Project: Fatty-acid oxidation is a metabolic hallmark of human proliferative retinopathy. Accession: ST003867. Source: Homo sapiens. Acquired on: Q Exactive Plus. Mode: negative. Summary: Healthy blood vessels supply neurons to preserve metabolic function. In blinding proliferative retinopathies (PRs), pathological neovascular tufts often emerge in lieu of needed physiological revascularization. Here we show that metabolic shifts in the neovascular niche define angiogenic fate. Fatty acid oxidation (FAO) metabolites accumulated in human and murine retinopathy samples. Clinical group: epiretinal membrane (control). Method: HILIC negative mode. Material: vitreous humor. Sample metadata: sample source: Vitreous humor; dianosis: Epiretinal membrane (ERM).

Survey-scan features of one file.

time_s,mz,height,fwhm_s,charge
688,172.951,4.2e5,8,-
689,89.024,1.2e6,4,-
689,214.376,1.7e5,8,3
689,249.038,1.6e5,38,-
689,105.019,3.5e5,18,-
690,76.970,1.7e6,4,-
691,89.024,1.0e6,1,-
691,156.944,5.9e5,15,-
692,212.085,1.6e5,8,-
692,172.950,5.3e5,13,-
692,173.961,2.2e5,52,-
693,76.970,1.8e6,4,-
694,212.085,1.6e5,4,-
695,89.024,1.1e6,5,-
696,76.970,1.6e6,1,-
697,343.561,1.5e5,4,-
697,89.024,1.3e6,2,-
697,120.022,2.6e5,2,-
697,95.980,4.7e5,6,-
698,172.952,3.8e5,3,-
699,155.947,8.0e5,3,-
699,212.086,1.6e5,16,-
699,212.084,1.5e5,16,-
699,76.970,1.6e6,3,-
700,89.024,1.1e6,3,-
701,155.947,8.3e5,2,-
701,172.951,4.1e5,4,-
701,116.929,3.2e5,1,-
701,336.899,3.5e5,166,-
702,120.022,3.1e5,10,-
702,294.943,3.1e5,221,-
703,155.947,8.0e5,3,-
703,136.991,4.4e5,11,-
703,76.970,1.7e6,1,-
704,89.024,1.2e6,1,-
704,76.970,1.6e6,2,-
705,172.951,4.2e5,5,-
705,550.769,2.3e5,58,-
705,172.951,4.2e5,4,-
706,172.970,1.8e5,5,-
706,364.563,1.7e5,32,-
708,120.022,2.8e5,4,-
709,89.024,1.1e6,3,-
709,164.012,1.8e5,13,2
709,115.004,1.6e5,16,-
710,76.970,1.7e6,6,-
710,155.947,8.0e5,6,-
710,95.980,4.7e5,15,-
710,208.935,4.3e5,249,-
710,352.859,5.9e5,165,-
710,258.724,1.5e5,5,3
711,89.024,1.0e6,1,-
711,285.040,1.5e5,7,-
711,353.858,1.7e5,22,-
711,76.970,1.7e6,2,-
712,89.024,1.1e6,2,-
712,136.991,4.1e5,6,-
712,212.065,1.8e5,62,-
713,172.950,4.9e5,10,-
713,89.024,1.1e6,3,-
714,212.085,1.5e5,3,-
714,155.947,8.4e5,3,-
714,232.935,1.4e5,12,-
715,76.970,1.8e6,4,-
715,95.980,4.9e5,10,-
715,172.952,3.4e5,5,-
715,120.022,3.2e5,14,-
717,89.024,1.1e6,4,-
717,258.724,1.7e5,1,-
718,210.932,1.9e5,151,-
718,136.991,4.0e5,5,-
718,172.951,4.5e5,8,-
718,390.965,3.0e5,176,-
719,76.970,1.6e6,1,-
719,155.947,7.9e5,5,-
719,412.825,2.4e5,98,-
720,89.024,1.1e6,3,-
720,76.970,1.7e6,2,-
723,76.970,1.6e6,1,-
723,136.991,4.0e5,1,-
724,420.092,6.5e5,12,-
724,76.970,1.6e6,1,-
724,156.944,5.4e5,3,-
724,212.086,1.6e5,8,-
724,136.991,3.4e5,2,-
725,209.543,4.3e5,14,-
725,165.553,1.9e5,6,-
726,89.024,1.2e6,5,-
726,156.944,5.2e5,19,-
726,234.929,3.2e5,238,-
726,76.970,1.6e6,1,-
726,187.548,3.0e5,11,-
727,155.947,8.2e5,16,-
727,165.051,7.0e5,14,-
727,172.950,4.3e5,8,-
728,76.970,1.6e6,1,-
728,115.004,1.6e5,22,-
729,77.970,1.4e5,14,-
729,76.970,1.7e6,1,-
729,89.024,1.1e6,3,-
729,136.991,3.9e5,6,-
730,95.980,5.0e5,17,-
730,132.996,1.7e5,45,-
730,234.922,1.8e6,271,-
730,293.891,1.3e6,201,-
730,172.951,4.3e5,4,-
731,372.866,6.0e5,169,-
731,295.888,1.6e5,97,-
732,89.024,1.1e6,3,-
733,105.019,3.0e5,74,-
733,508.813,3.4e5,131,-
734,76.970,1.6e6,3,-
735,89.024,1.1e6,1,-
735,120.022,3.6e5,22,-
735,212.086,1.6e5,10,-
736,311.902,1.3e6,192,-
736,142.017,2.0e5,31,-
737,89.024,1.2e6,3,-
737,258.724,1.4e5,3,-
737,155.947,8.1e5,2,-
737,376.046,2.8e5,9,-
737,321.065,1.7e5,6,-
737,313.899,1.5e5,100,-
738,172.951,4.4e5,9,-
738,431.836,2.9e5,148,-
739,155.947,7.3e5,3,-
740,89.024,1.2e6,2,-
741,235.921,2.2e5,233,-
741,432.833,2.2e5,136,-
741,212.085,1.5e5,4,-
741,127.001,1.8e5,56,-
742,76.970,1.6e6,3,-
742,155.947,7.6e5,5,-
742,172.950,4.5e5,8,-
742,136.991,4.1e5,16,-
743,89.024,1.3e6,3,-
744,212.086,1.5e5,2,-
745,76.970,1.5e6,1,-
745,115.004,1.4e5,56,-
746,76.970,1.6e6,2,-
746,176.043,5.5e5,96,-
746,250.696,1.6e5,2,-
747,490.803,2.5e5,99,-
748,76.970,1.7e6,2,-
749,89.024,1.1e6,3,-
749,294.889,9.2e5,190,-
749,371.869,8.6e5,161,-
749,155.947,7.9e5,7,-
749,172.951,4.7e5,11,-
749,364.563,1.6e5,3,-
749,312.899,8.5e5,182,-
749,116.929,3.3e5,54,-
749,448.847,2.5e5,119,-
750,250.361,2.3e5,25,-
751,156.944,4.7e5,6,-
751,76.970,1.5e6,2,-
751,136.991,3.6e5,5,-
751,172.950,4.0e5,7,-
752,89.024,1.0e6,1,-
753,89.024,9.9e5,1,-
754,76.970,1.3e6,1,-
755,155.947,7.3e5,5,-
755,165.051,6.8e5,18,-
756,156.944,5.1e5,2,-
756,136.991,3.4e5,2,-
756,120.022,3.4e5,8,-
756,422.991,1.5e5,15,-
757,76.970,1.6e6,3,-
758,121.030,2.7e5,62,-
758,136.991,3.8e5,3,-
758,209.041,1.7e6,20,2
758,187.046,1.3e6,22,2
758,155.947,7.5e5,3,-
759,89.024,1.1e6,6,-
759,430.836,8.8e5,154,-
759,212.065,1.5e5,9,-
759,120.022,2.3e5,3,-
759,165.553,2.0e5,12,-
759,76.970,1.7e6,3,-
760,89.024,1.1e6,1,-
761,155.947,7.0e5,1,-
761,212.085,1.6e5,2,-
762,95.980,4.9e5,18,-
762,172.951,4.2e5,14,-
762,76.970,1.6e6,2,-
764,212.065,1.5e5,13,-
765,89.024,1.2e6,2,1
765,95.980,4.6e5,14,-
765,258.724,1.6e5,3,-
766,155.947,7.6e5,7,-
766,136.991,4.1e5,11,-
766,172.950,4.1e5,9,-
767,76.970,1.6e6,4,-
767,89.024,1.0e6,2,-
767,199.713,1.5e5,5,-
767,212.085,1.6e5,11,-
768,142.017,3.0e5,5,-
768,89.024,1.1e6,4,-
771,156.945,4.2e5,1,-
771,155.947,8.1e5,13,-
772,214.376,2.4e5,7,-
772,173.961,1.9e5,14,-
772,116.929,3.1e5,14,-
773,76.970,1.5e6,2,-
773,89.024,1.2e6,2,-
774,120.523,1.7e6,2,-
774,89.024,1.1e6,3,-
775,76.970,1.5e6,4,-
777,121.030,2.4e5,1,-
777,172.951,4.0e5,13,-
777,120.017,1.9e5,2,-
777,212.065,1.6e5,27,-
778,89.024,1.1e6,4,-
778,95.980,4.6e5,7,-
778,197.057,3.4e5,9,-
778,241.051,1.5e5,6,-
779,121.030,2.5e5,2,-
779,285.040,1.8e5,7,-
780,121.030,2.3e5,3,-
780,143.019,2.0e5,8,-
781,76.970,1.3e6,1,-
781,121.025,2.1e5,8,-
781,89.024,1.2e6,2,-
782,321.065,2.0e5,2,-
782,142.519,1.4e6,1,-
783,76.970,1.5e6,2,-
783,121.030,2.0e5,1,-
783,391.909,1.6e5,47,-
783,155.947,7.0e5,3,-
783,95.980,3.9e5,2,-
784,172.950,4.0e5,8,-
785,76.970,1.5e6,2,-
785,89.024,1.1e6,3,-
786,76.970,1.4e6,2,-
786,136.991,3.8e5,8,-
787,89.024,1.1e6,3,-
788,76.970,1.4e6,2,-
788,420.092,2.2e5,14,-
789,95.980,4.3e5,8,-
789,172.951,4.0e5,6,-
789,244.037,1.8e5,13,-
791,76.970,1.5e6,2,-
791,156.944,4.9e5,23,-
792,165.051,3.6e5,25,-
792,155.947,7.4e5,8,-
792,331.998,1.6e5,151,-
793,366.559,1.8e5,34,-
793,155.947,7.3e5,5,-
793,136.991,3.6e5,4,-
793,75.009,1.6e5,2,-
794,76.970,1.5e6,3,-
794,89.024,1.1e6,5,-
794,95.980,4.5e5,4,-
796,76.970,1.5e6,3,-
796,89.024,1.2e6,1,-
797,172.951,4.2e5,9,-
798,366.058,7.3e5,130,-
798,95.980,4.4e5,4,-
798,89.024,1.1e6,4,-
798,156.944,4.9e5,5,-
799,212.085,1.5e5,5,-
800,243.702,8.5e5,118,-
801,76.970,1.6e6,4,-
801,172.951,4.2e5,8,-
802,89.024,1.2e6,2,-
802,117.019,2.1e5,17,-
802,75.009,2.0e5,1,-
804,89.024,1.1e6,2,-
804,172.951,4.0e5,6,-
805,76.970,1.6e6,4,-
805,321.065,1.6e5,4,-
805,244.037,1.9e5,19,-
806,120.022,1.0e6,1,-
806,155.947,7.3e5,11,-
807,120.022,8.5e5,4,-
807,95.980,4.6e5,4,-
808,165.051,2.8e5,9,-
809,89.024,1.0e6,1,-
810,76.970,1.5e6,3,-
810,155.947,7.0e5,3,-
811,89.024,1.1e6,3,-
812,95.980,4.6e5,4,-
812,120.022,6.8e5,6,-
813,155.947,7.1e5,3,-
813,76.970,1.4e6,2,-
814,89.024,1.1e6,3,-
814,136.991,3.6e5,4,-
815,172.950,4.5e5,12,-
815,95.980,4.5e5,3,-
815,155.947,7.0e5,2,-
817,172.951,3.9e5,5,-
818,89.024,1.1e6,3,-
818,76.970,1.7e6,1,-
818,95.980,4.5e5,2,-
818,136.991,4.3e5,9,-
820,313.931,4.3e5,232,-
821,155.947,8.4e5,6,-
821,105.019,2.1e5,23,-
822,89.024,1.1e6,3,-
823,155.947,7.5e5,1,-
825,120.022,4.7e5,2,-
825,155.947,7.8e5,2,-
826,95.980,4.9e5,8,-
826,120.022,4.7e5,6,-
826,172.950,4.6e5,10,-
827,89.024,1.3e6,7,-
827,76.970,1.9e6,4,-
827,173.961,2.4e5,43,-
827,199.044,1.6e6,132,-
827,364.562,1.5e5,10,-
828,115.004,1.5e5,44,-
828,95.980,4.8e5,2,-
829,212.065,2.1e5,28,-
829,214.042,9.3e5,60,-
829,229.039,4.8e5,13,-
829,286.105,1.6e5,2,-
830,184.715,4.4e5,38,-
831,172.952,5.4e5,5,-
831,311.020,2.5e5,96,1
831,89.024,1.2e6,2,-
831,136.991,4.2e5,4,-
831,218.963,2.4e5,111,-
832,184.381,9.9e5,61,-
832,199.379,7.3e5,44,-
832,187.548,2.1e5,7,-
832,95.980,5.2e5,1,-
832,120.022,3.0e5,3,-
832,267.030,2.6e5,95,1
833,410.585,1.2e6,65,1
833,95.980,5.5e5,2,-
833,199.713,1.8e5,12,-
833,89.024,1.2e6,1,-
833,117.019,2.1e5,38,-
833,175.035,1.5e5,6,-
834,174.962,1.1e6,417,-
834,155.947,9.3e5,10,-
834,213.075,1.7e5,9,-
834,116.929,3.9e5,67,-
835,258.390,5.5e5,15,-
835,172.950,5.0e5,11,-
835,214.376,2.2e5,14,-
836,250.361,1.7e5,1,-
836,273.053,1.1e6,18,3
836,172.950,5.0e5,11,-
836,258.724,3.2e5,13,-
837,172.968,3.6e5,6,-
837,243.727,2.6e5,13,-
838,89.024,1.5e6,3,-
838,343.060,4.0e5,30,-
838,273.722,1.9e5,12,-
838,411.087,3.8e5,24,-
838,156.001,3.0e5,137,-
838,78.967,1.5e5,1,-
839,89.024,1.5e6,1,-
839,156.952,1.5e5,21,-
839,343.561,1.9e5,14,-
840,155.947,9.4e5,5,-
841,89.024,1.6e6,2,-
841,136.991,5.0e5,9,-
841,234.976,2.6e5,65,-
841,156.999,2.0e5,85,-
841,175.035,2.0e5,12,-
841,388.089,1.9e5,14,-
841,95.980,5.9e5,3,-
841,156.944,6.4e5,2,-
842,172.966,5.4e5,402,-
842,140.986,1.9e5,49,-
842,108.996,6.4e5,1,-
843,213.075,1.8e5,7,-
843,77.970,1.7e5,32,-
844,143.743,1.5e5,86,-
844,89.024,1.7e6,1,-
844,155.947,1.0e6,4,-
845,95.980,6.1e5,4,-
845,178.051,1.7e5,15,-
845,117.019,1.6e5,11,-
846,89.024,1.8e6,2,-
846,155.947,1.0e6,13,-
846,108.996,8.4e5,4,-
846,257.070,3.0e5,84,-
846,233.978,3.3e5,91,-
846,136.936,1.5e5,13,-
847,408.284,2.3e5,31,-
847,442.271,1.5e5,24,-
847,119.017,7.2e5,52,-
847,497.313,2.9e5,25,-
847,365.223,2.4e5,40,-
847,89.024,1.7e6,2,1
848,108.996,8.2e5,2,-
848,425.292,5.1e5,34,1
849,136.991,4.4e5,16,-
849,175.035,2.1e5,4,-
850,108.996,1.0e6,3,-
850,433.297,9.7e5,42,-
850,95.980,6.7e5,8,-
850,215.074,2.2e5,48,-
850,627.360,1.4e5,27,-
850,407.281,1.1e6,42,-
850,468.287,5.5e5,45,-
850,172.951,4.4e5,8,-
